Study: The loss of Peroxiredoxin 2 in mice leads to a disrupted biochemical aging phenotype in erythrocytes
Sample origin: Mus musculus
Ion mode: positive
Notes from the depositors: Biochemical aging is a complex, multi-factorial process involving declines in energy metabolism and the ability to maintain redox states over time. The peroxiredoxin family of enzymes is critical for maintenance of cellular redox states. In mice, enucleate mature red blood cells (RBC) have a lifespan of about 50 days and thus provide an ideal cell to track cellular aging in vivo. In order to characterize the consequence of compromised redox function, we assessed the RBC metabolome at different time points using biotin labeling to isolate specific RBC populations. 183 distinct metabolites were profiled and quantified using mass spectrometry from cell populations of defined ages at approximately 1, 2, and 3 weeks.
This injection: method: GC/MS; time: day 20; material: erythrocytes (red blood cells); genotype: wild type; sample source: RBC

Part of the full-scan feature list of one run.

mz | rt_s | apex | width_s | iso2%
69.1 | 755 | 2.5e5 | 1 | -
55.1 | 755 | 2.1e5 | 1 | -
83.3 | 755 | 9.1e4 | 1 | -
97.1 | 755 | 8.5e4 | 1 | -
57.1 | 755 | 8.5e4 | 2 | -
111.1 | 755 | 8.3e4 | 1 | -
96.0 | 755 | 7.9e4 | 3 | -
95.1 | 755 | 7.2e4 | 3 | -
217.2 | 755 | 6.4e4 | 2 | -
264.6 | 755 | 6.1e4 | 1 | -
299.0 | 755 | 1.1e5 | 3 | -
72.3 | 755 | 1.0e5 | 5 | -
204.1 | 755 | 1.0e5 | 1 | -
67.1 | 756 | 2.6e5 | 1 | -
117.0 | 756 | 2.1e5 | 1 | -
129.1 | 756 | 1.7e5 | 2 | -
91.1 | 756 | 1.7e5 | 1 | -
133.0 | 756 | 1.5e5 | 1 | -
80.1 | 756 | 1.4e5 | 1 | -
78.1 | 756 | 1.3e5 | 1 | -
119.2 | 756 | 1.1e5 | 1 | -
120.3 | 756 | 9.7e4 | 1 | -
118.3 | 756 | 9.6e4 | 1 | -
131.2 | 756 | 9.5e4 | 1 | -
74.3 | 756 | 8.9e4 | 3 | -
81.0 | 756 | 8.8e4 | 2 | -
92.1 | 756 | 8.6e4 | 1 | -
150.3 | 756 | 6.3e4 | 2 | -
107.2 | 756 | 6.1e4 | 2 | -
79.1 | 756 | 2.5e5 | 2 | -
93.1 | 756 | 1.8e5 | 1 | -
77.0 | 756 | 1.4e5 | 1 | -
106.0 | 756 | 1.3e5 | 1 | -
105.1 | 756 | 1.0e5 | 2 | -
66.0 | 756 | 7.8e4 | 1 | -
145.2 | 756 | 7.2e4 | 1 | -
146.2 | 756 | 6.7e4 | 2 | -
106.9 | 756 | 6.5e4 | 2 | -
190.5 | 756 | 6.2e4 | 2 | -
121.2 | 756 | 6.2e4 | 2 | -
94.0 | 756 | 6.2e4 | 2 | -
149.2 | 757 | 6.0e4 | 4 | -
209.1 | 757 | 9.2e4 | 5 | -
258.1 | 758 | 1.2e5 | 1 | -
206.2 | 758 | 1.2e5 | 1 | -
299.3 | 758 | 9.4e4 | 1 | -
211.0 | 758 | 6.6e4 | 1 | -
221.1 | 758 | 6.6e4 | 2 | -
280.6 | 758 | 6.0e4 | 3 | -
148.3 | 759 | 8.0e4 | 3 | -
67.0 | 760 | 6.4e4 | 1 | -
75.2 | 760 | 2.1e5 | 1 | -
341.1 | 760 | 1.0e5 | 4 | -
92.8 | 760 | 7.8e4 | 2 | -
283.1 | 761 | 8.4e4 | 1 | -
205.4 | 761 | 7.6e4 | 1 | -
146.2 | 761 | 8.9e4 | 2 | -
69.2 | 761 | 7.0e4 | 2 | -
282.2 | 762 | 6.8e4 | 2 | -
146.6 | 762 | 9.8e4 | 3 | -
318.2 | 763 | 1.8e5 | 1 | 12
148.3 | 763 | 9.1e4 | 2 | -
76.4 | 763 | 7.3e4 | 1 | -
315.1 | 763 | 6.8e4 | 2 | -
135.1 | 763 | 6.4e4 | 2 | -
299.1 | 763 | 1.3e5 | 2 | -
119.1 | 763 | 6.3e4 | 1 | -
281.1 | 764 | 1.6e5 | 3 | -
129.0 | 764 | 6.1e4 | 2 | -
74.1 | 765 | 8.4e4 | 7 | -
77.1 | 765 | 7.2e4 | 4 | -
190.6 | 765 | 6.2e4 | 1 | -
283.2 | 765 | 6.5e4 | 2 | -
280.9 | 766 | 1.7e5 | 2 | -
133.1 | 766 | 7.5e4 | 5 | -
135.3 | 766 | 6.0e4 | 1 | -
205.9 | 766 | 9.5e4 | 2 | -
209.1 | 767 | 1.1e5 | 6 | -
206.5 | 768 | 1.7e5 | 2 | -
55.1 | 768 | 8.0e4 | 2 | -
193.1 | 768 | 1.0e5 | 3 | 23
93.0 | 768 | 7.5e4 | 3 | -
96.3 | 768 | 7.6e4 | 1 | -
340.9 | 769 | 6.8e4 | 2 | -
72.2 | 770 | 8.9e4 | 6 | -
299.1 | 771 | 8.9e4 | 1 | -
205.4 | 771 | 8.3e4 | 3 | -
66.0 | 771 | 7.5e4 | 1 | -
341.1 | 771 | 7.6e4 | 3 | -
245.3 | 772 | 8.4e4 | 1 | -
283.2 | 772 | 5.9e4 | 2 | -
69.1 | 773 | 9.4e4 | 1 | -
267.3 | 773 | 6.1e4 | 2 | -
341.3 | 775 | 6.8e4 | 4 | -
72.3 | 775 | 7.5e4 | 1 | -
146.9 | 776 | 2.6e5 | 2 | -
133.1 | 776 | 9.3e4 | 4 | -
148.1 | 776 | 6.3e4 | 3 | -
135.0 | 776 | 6.1e4 | 2 | -
206.2 | 778 | 9.9e4 | 3 | -
